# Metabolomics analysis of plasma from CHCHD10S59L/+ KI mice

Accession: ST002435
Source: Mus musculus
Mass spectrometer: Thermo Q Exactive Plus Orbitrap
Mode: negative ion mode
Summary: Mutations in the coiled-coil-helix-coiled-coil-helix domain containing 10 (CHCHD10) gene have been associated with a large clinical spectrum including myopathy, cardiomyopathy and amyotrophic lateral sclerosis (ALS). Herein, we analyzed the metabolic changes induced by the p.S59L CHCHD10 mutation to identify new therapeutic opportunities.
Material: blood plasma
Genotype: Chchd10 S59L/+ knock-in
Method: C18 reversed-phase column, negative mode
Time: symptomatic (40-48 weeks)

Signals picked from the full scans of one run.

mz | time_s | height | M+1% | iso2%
511.412 | 853 | 7.4e5 | 35 | 6
580.363 | 853 | 1.8e5 | - | -
402.895 | 853 | 1.7e5 | - | -
354.302 | 854 | 2.4e5 | 31 | -
114.989 | 854 | 1.8e5 | - | -
323.190 | 854 | 1.6e5 | - | -
571.290 | 855 | 2.8e5 | - | -
374.907 | 855 | 1.5e5 | - | -
644.852 | 855 | 1.9e5 | - | -
429.302 | 855 | 1.8e5 | - | -
576.864 | 856 | 2.2e5 | - | -
433.333 | 856 | 7.1e5 | 29 | -
114.933 | 856 | 7.6e5 | - | -
100.932 | 856 | 6.9e5 | - | -
501.321 | 856 | 1.7e5 | - | -
508.877 | 856 | 2.5e5 | - | -
327.255 | 857 | 2.2e5 | 30 | -
718.857 | 858 | 2.3e5 | - | -
100.925 | 858 | 5.0e5 | 10 | -
853.566 | 859 | 7.6e5 | 30 | -
636.388 | 859 | 2.9e5 | 29 | -
847.547 | 859 | 2.7e5 | - | -
89.023 | 859 | 7.9e5 | - | -
552.368 | 860 | 5.1e5 | - | -
848.552 | 860 | 1.9e5 | - | -
329.249 | 861 | 2.7e5 | 33 | -
429.302 | 861 | 1.6e5 | 46 | -
421.297 | 861 | 1.5e5 | - | -
299.223 | 861 | 2.2e5 | 23 | -
766.309 | 862 | 3.7e5 | 36 | -
640.294 | 862 | 3.6e5 | - | -
553.372 | 862 | 2.0e5 | 32 | -
622.374 | 862 | 1.5e5 | 52 | -
560.331 | 862 | 1.6e5 | - | -
706.344 | 862 | 1.9e5 | - | -
173.925 | 862 | 4.7e5 | - | -
159.946 | 862 | 1.6e5 | - | -
559.337 | 863 | 1.8e5 | - | -
654.309 | 863 | 4.2e5 | 42 | 17
395.278 | 863 | 4.3e5 | 20 | -
